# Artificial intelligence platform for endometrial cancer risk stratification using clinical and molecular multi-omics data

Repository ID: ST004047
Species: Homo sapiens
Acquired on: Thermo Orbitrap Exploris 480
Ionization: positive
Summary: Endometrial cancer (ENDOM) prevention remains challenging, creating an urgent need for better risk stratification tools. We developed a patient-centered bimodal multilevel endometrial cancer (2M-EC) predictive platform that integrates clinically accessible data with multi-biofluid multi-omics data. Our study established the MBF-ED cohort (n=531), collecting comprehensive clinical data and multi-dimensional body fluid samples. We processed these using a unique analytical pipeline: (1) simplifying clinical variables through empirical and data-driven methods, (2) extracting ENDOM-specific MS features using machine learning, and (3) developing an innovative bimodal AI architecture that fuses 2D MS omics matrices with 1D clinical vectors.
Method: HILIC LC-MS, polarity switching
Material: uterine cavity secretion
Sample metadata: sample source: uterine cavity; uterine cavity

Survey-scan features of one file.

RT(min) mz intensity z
1.53 262.238 6.0e5 -
1.53 870.541 5.6e5 -
1.53 75.942 4.9e5 -
1.53 88.402 4.9e5 -
1.54 748.527 4.8e6 1
1.54 684.477 3.9e6 -
1.54 848.556 3.6e6 1
1.54 481.262 1.3e6 1
1.54 504.338 1.3e6 1
1.54 254.212 1.2e6 -
1.54 674.960 1.0e6 -
1.54 549.713 9.0e5 -
1.54 608.132 8.3e5 1
1.54 385.274 5.3e5 -
1.54 432.816 5.1e5 -
1.54 454.389 4.6e5 -
1.55 497.236 3.1e6 1
1.55 585.288 1.0e6 -
1.55 338.254 8.5e5 -
1.55 852.083 4.7e5 -
1.55 90.291 4.4e5 -
1.55 85.076 4.2e5 -
1.55 573.732 4.0e5 -
1.56 90.067 3.1e6 -
1.56 89.843 2.3e6 -
1.56 815.552 2.3e6 2
1.56 797.626 1.7e6 -
1.56 90.179 1.6e6 -
1.56 89.955 1.2e6 -
1.56 765.563 8.7e5 -
1.56 254.248 7.9e5 -
1.56 358.228 7.2e5 -
1.56 109.040 5.2e5 -
1.56 75.998 3.9e5 -
1.57 719.503 2.7e6 -
1.57 332.331 9.4e5 -
1.57 238.090 9.3e5 -
1.57 693.938 7.8e5 2
1.57 361.274 6.5e5 -
1.57 592.390 5.7e5 -
1.57 738.494 5.0e5 -
1.57 870.601 4.8e5 -
1.57 453.397 4.5e5 -
1.57 762.484 4.4e5 -
1.58 365.265 5.5e5 -
1.59 242.284 3.6e6 1
1.59 258.280 2.4e6 1
1.59 845.529 1.6e6 -
1.59 126.066 6.7e5 -
1.59 746.516 6.3e5 -
1.59 478.312 6.0e5 -
1.59 517.371 4.4e5 -
1.59 510.399 4.1e5 -
1.59 544.037 4.0e5 -
1.59 122.071 3.9e5 -
1.59 840.637 3.9e5 -
1.61 829.555 2.3e6 -
1.61 364.261 6.9e5 -
1.61 244.264 6.8e5 -
1.61 542.266 5.7e5 -
1.62 459.280 2.7e6 1
1.62 128.082 7.0e5 -
1.62 822.600 7.0e5 -
1.62 214.253 5.4e5 -
1.62 715.952 5.1e5 -
1.63 89.619 4.2e6 -
1.63 82.053 2.0e6 -
1.63 99.055 1.9e6 -
1.63 482.368 1.9e6 1
1.63 550.048 1.2e6 -
1.63 720.505 1.1e6 -
1.63 722.512 6.8e5 -
1.63 87.044 4.1e5 -
1.63 202.180 3.9e5 -
1.63 738.994 3.9e5 -
1.64 844.525 3.5e6 -
1.64 820.595 2.8e6 -
1.64 89.731 2.2e6 -
1.64 583.508 6.3e5 -
1.64 86.097 5.5e5 -
1.65 464.304 4.9e5 -
1.65 103.039 4.0e5 -
1.66 212.237 1.4e6 -
1.66 790.535 1.3e6 -
1.66 448.412 5.0e5 -
1.67 828.551 4.2e6 -
1.67 796.580 3.2e6 1
1.67 706.991 1.3e6 -
1.67 85.399 7.6e5 -
1.67 169.061 7.1e5 -
1.67 726.535 6.6e5 -
1.67 88.051 5.7e5 -
1.67 558.448 3.9e5 -
1.68 649.519 7.7e5 -
1.68 554.426 7.1e5 -
1.68 693.411 4.5e5 -
1.68 520.358 3.9e5 -
1.69 84.081 4.0e6 -
1.69 453.369 1.9e6 1
1.69 386.238 9.0e5 -
